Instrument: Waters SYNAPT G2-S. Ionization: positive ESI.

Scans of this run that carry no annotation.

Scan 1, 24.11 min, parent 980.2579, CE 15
50.0808 (52)
73.0461 (128)
147.0640 (169)
148.0661 (82)
149.0634 (62)
207.0285 (194)
221.0800 (391)
222.0784 (69)
266.9949 (129)
281.0460 (999)
282.0458 (119)
324.9815 (48)
341.0099 (154)
341.0172 (123)
342.0115 (128)
355.0612 (276)
355.0704 (89)
356.0620 (130)
356.0699 (56)
357.0556 (50)
400.9766 (72)
411.8774 (44)
415.0305 (159)
416.0261 (53)
429.0824 (316)
430.0812 (218)
503.1018 (171)
504.0930 (45)
542.6379 (52)
545.2297 (50)
576.9535 (58)
581.4002 (44)
824.5656 (77)
925.8815 (44)
967.4082 (44)
980.2639 (325)

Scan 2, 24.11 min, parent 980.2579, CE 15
147.0629 (80)
149.0420 (86)
205.0478 (64)
207.0274 (474)
207.1590 (67)
208.0303 (67)
209.0240 (76)
221.0819 (639)
222.0763 (63)
222.0870 (169)
266.9946 (349)
281.0460 (999)
282.0454 (249)
283.0448 (85)
341.0118 (579)
341.0540 (80)
342.0083 (153)
343.0142 (68)
355.0552 (79)
355.0664 (267)
356.0613 (102)
356.0702 (81)
357.0615 (151)
415.0244 (160)
415.0374 (116)
429.0806 (465)
430.0777 (153)
430.0917 (160)
431.0815 (117)
432.0815 (66)
503.0879 (61)
503.1064 (180)
505.0942 (111)
676.2410 (56)
890.4571 (62)
980.2568 (726)

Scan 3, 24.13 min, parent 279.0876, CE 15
51.9682 (115)
71.0816 (79)
74.0458 (48)
82.0213 (56)
95.0033 (178)
104.8911 (82)
109.9010 (71)
115.9465 (50)
140.8840 (116)
141.0685 (93)
147.0317 (79)
147.0791 (124)
154.0795 (90)
161.0943 (68)
165.0235 (62)
173.0894 (51)
174.0727 (65)
177.0853 (110)
183.0350 (56)
184.0358 (62)
191.8571 (124)
198.0874 (73)
201.0418 (999)
202.0449 (331)
205.9998 (90)
209.7796 (104)
220.0595 (127)
221.2693 (96)
224.0941 (62)
241.1076 (90)
248.9847 (82)
252.2340 (79)
263.2113 (65)
265.1151 (54)
265.2044 (59)
279.0891 (457)

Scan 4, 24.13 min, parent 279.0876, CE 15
77.0410 (41)
107.0575 (55)
110.0866 (57)
122.0583 (86)
128.0593 (76)
129.0655 (44)
133.0632 (50)
152.1288 (154)
153.0578 (96)
154.0735 (81)
158.9766 (65)
171.0324 (89)
173.0486 (107)
177.0616 (83)
179.9947 (42)
184.0370 (50)
194.1689 (52)
197.0971 (117)
199.0242 (72)
199.0294 (74)
201.0363 (189)
201.0425 (999)
201.1677 (52)
202.0465 (140)
207.0755 (47)
208.1240 (50)
208.8416 (52)
217.1350 (107)
231.1015 (109)
236.1094 (50)
245.0752 (50)
248.9911 (50)
249.9821 (50)
265.0912 (39)
266.0764 (52)
279.0876 (847)

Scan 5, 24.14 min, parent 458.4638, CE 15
55.9491 (16)
63.0521 (21)
69.9162 (15)
91.0534 (110)
113.0809 (18)
129.8636 (15)
135.1697 (23)
135.8394 (19)
137.1289 (16)
182.9468 (17)
187.1593 (15)
198.2216 (48)
199.2211 (15)
212.2334 (221)
213.2378 (101)
214.0917 (22)
226.0341 (24)
232.8324 (18)
243.7482 (31)
251.1792 (18)
274.0914 (22)
330.2190 (35)
341.0175 (22)
351.0227 (16)
366.4030 (689)
367.2227 (26)
367.4055 (181)
373.2856 (20)
380.9458 (16)
430.6753 (24)
434.4060 (25)
438.0349 (30)
453.2000 (32)
458.4639 (999)

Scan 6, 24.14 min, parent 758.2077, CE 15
73.0469 (43)
147.0641 (241)
148.0634 (35)
207.0295 (221)
221.0798 (276)
222.0828 (104)
232.9258 (33)
266.9960 (103)
267.9953 (34)
281.0464 (999)
282.0462 (379)
283.0429 (120)
324.9776 (65)
326.9510 (39)
326.9612 (166)
327.9590 (40)
341.0124 (556)
342.0165 (123)
343.0053 (79)
343.0128 (40)
346.8433 (33)
355.0565 (38)
355.0660 (166)
356.0582 (51)
359.0250 (34)
359.9771 (38)
415.0217 (72)
415.0319 (77)
416.0265 (52)
417.0320 (45)
429.0834 (190)
430.0838 (47)
503.0949 (191)
504.0928 (43)
504.1055 (55)
758.2115 (200)

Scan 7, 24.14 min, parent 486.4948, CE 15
91.0507 (23)
160.0040 (21)
174.0699 (20)
185.1296 (54)
204.0345 (18)
212.2324 (99)
213.2368 (63)
238.9392 (23)
240.2669 (124)
242.9582 (12)
318.1833 (28)
321.0260 (21)
351.8629 (29)
372.0611 (29)
385.9957 (20)
393.9895 (13)
394.1693 (20)
394.4346 (557)
395.1488 (21)
395.4356 (79)
395.4462 (62)
456.2994 (19)
472.8669 (12)
476.0134 (13)
486.4944 (999)

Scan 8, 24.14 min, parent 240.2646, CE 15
74.0294 (48)
98.9711 (78)
100.9577 (54)
104.0486 (85)
119.0584 (54)
179.0855 (85)
197.0952 (82)
222.1611 (129)
224.1080 (71)
240.2625 (999)

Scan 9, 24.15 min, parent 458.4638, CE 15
55.0544 (21)
58.0657 (42)
112.8935 (35)
133.0965 (21)
184.2049 (27)
200.2190 (15)
212.2329 (232)
214.2398 (18)
229.0317 (22)
258.7122 (22)
311.9589 (13)
317.2426 (22)
319.1194 (29)
325.1350 (15)
342.0121 (13)
344.3595 (11)
366.4023 (569)
367.2162 (13)
367.4056 (118)
367.4122 (42)
368.4124 (27)
421.0180 (11)
434.3288 (26)
458.4647 (999)

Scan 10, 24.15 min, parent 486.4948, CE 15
58.0640 (15)
80.9458 (11)
91.0536 (149)
103.0508 (41)
133.0647 (15)
149.0407 (12)
198.2176 (27)
198.2218 (22)
200.2342 (23)
212.2360 (105)
213.2436 (11)
226.2536 (11)
240.2578 (45)
240.2646 (41)
241.2675 (19)
259.2057 (19)
281.8886 (20)
296.6989 (11)
309.1069 (11)
313.1643 (21)
316.1061 (11)
327.8259 (12)
365.1375 (20)
394.4310 (517)
394.4700 (13)
394.9428 (16)
395.4375 (145)
395.4462 (36)
396.4420 (43)
445.4399 (29)
460.3230 (19)
462.7469 (21)
465.8733 (16)
471.3430 (13)
484.5713 (16)
486.4944 (999)

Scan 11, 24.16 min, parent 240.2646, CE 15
53.0149 (113)
79.0532 (114)
79.9003 (42)
97.9460 (69)
98.0330 (195)
98.9724 (142)
101.0395 (72)
107.0589 (61)
112.0973 (47)
138.9487 (72)
140.9650 (61)
143.0695 (53)
152.0586 (53)
175.1562 (42)
176.0415 (139)
192.9960 (81)
212.9814 (42)
222.1263 (86)
240.2649 (999)

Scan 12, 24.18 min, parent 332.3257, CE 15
91.0533 (192)
92.0557 (19)
240.2645 (514)
241.2682 (87)
332.3256 (999)
